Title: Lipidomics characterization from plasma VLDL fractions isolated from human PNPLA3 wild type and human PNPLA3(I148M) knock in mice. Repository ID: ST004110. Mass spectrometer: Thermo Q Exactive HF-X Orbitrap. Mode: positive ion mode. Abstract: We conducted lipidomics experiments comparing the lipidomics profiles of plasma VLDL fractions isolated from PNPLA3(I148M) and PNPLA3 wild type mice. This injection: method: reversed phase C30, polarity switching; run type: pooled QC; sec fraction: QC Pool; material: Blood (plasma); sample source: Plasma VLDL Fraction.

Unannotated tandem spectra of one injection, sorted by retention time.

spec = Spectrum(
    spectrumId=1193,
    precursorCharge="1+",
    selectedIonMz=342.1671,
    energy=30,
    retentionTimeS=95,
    peak_mz=[52.0678, 76.9325, 76.9623, 206.8007, 211.2058, 211.2186, 251.8369, 301.1405],
    int=[11, 9, 10, 12, 34, 80, 10, 100]
)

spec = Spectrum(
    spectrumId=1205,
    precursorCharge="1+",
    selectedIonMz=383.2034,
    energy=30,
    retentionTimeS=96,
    peak_mz=[92.8767, 125.9334, 145.8374, 161.9222, 187.9118, 255.9730, 286.1891, 300.0087, 342.9280, 355.2788, 380.6863, 383.2035],
    int=[22, 23, 25, 27, 25, 28, 28, 23, 26, 30, 27, 100]
)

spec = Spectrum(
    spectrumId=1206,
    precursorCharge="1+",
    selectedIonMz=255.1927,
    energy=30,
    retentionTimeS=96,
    peak_mz=[57.9908, 64.0625, 64.0803, 187.9016, 213.9795, 255.1925],
    int=[35, 47, 32, 95, 43, 100]
)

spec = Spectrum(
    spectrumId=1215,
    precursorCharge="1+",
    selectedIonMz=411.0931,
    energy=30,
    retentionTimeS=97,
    peak_mz=[73.9720, 110.0756, 152.9630, 210.1005, 210.1077, 210.1202, 291.0473, 411.0920],
    int=[8, 8, 9, 15, 40, 100, 9, 54]
)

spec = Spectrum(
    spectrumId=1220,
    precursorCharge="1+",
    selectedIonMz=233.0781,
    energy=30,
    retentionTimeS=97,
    peak_mz=[157.1849, 161.8497, 231.2153, 233.0782],
    int=[22, 25, 26, 100]
)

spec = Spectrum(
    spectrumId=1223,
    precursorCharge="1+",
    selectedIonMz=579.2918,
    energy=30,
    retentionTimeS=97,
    peak_mz=[97.9776, 212.1805, 221.1096, 243.9642, 301.1404, 431.3912, 464.1623, 533.6960, 546.5924],
    int=[14, 100, 14, 13, 20, 15, 12, 15, 13]
)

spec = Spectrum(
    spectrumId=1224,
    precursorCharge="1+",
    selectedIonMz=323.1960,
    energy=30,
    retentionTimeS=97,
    peak_mz=[50.0099, 77.9590, 117.8653, 165.2040, 212.1598, 212.1801, 276.8145, 300.0617],
    int=[41, 45, 48, 44, 61, 100, 57, 91]
)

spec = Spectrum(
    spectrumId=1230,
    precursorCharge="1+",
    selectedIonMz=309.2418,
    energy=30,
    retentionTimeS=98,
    peak_mz=[59.0496, 64.0631, 76.9126, 84.9630, 95.0857, 113.0961, 136.8828, 194.1285, 200.1167, 220.0051, 245.1973, 282.2732],
    int=[74, 71, 60, 56, 100, 70, 55, 60, 66, 56, 56, 57]
)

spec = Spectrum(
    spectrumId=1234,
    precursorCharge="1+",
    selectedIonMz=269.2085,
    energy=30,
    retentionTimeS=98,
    peak_mz=[50.0308, 52.9121, 87.0695, 97.1014, 98.9846, 100.9885, 109.1014, 112.0324, 123.1166, 151.8216, 184.0995, 187.9022, 216.8118, 269.2084],
    int=[27, 27, 28, 28, 51, 63, 30, 27, 30, 28, 51, 36, 29, 100]
)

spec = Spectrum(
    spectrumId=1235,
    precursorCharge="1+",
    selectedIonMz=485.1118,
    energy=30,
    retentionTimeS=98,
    peak_mz=[114.0617, 161.1741, 211.9659, 211.9784, 485.1113],
    int=[17, 14, 39, 100, 27]
)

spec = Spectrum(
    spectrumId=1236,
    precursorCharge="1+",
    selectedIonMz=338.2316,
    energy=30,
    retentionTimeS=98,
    peak_mz=[60.0814, 66.9438, 83.0163, 103.8565, 192.9657, 211.9600, 211.9830, 299.0617],
    int=[100, 32, 20, 20, 28, 51, 20, 40]
)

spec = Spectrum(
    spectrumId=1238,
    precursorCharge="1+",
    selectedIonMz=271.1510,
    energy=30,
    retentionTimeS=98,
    peak_mz=[68.9534, 70.9293, 161.8304, 167.9217, 213.7879, 213.7999, 229.1048, 254.1121, 271.1511],
    int=[11, 12, 14, 11, 30, 26, 13, 44, 100]
)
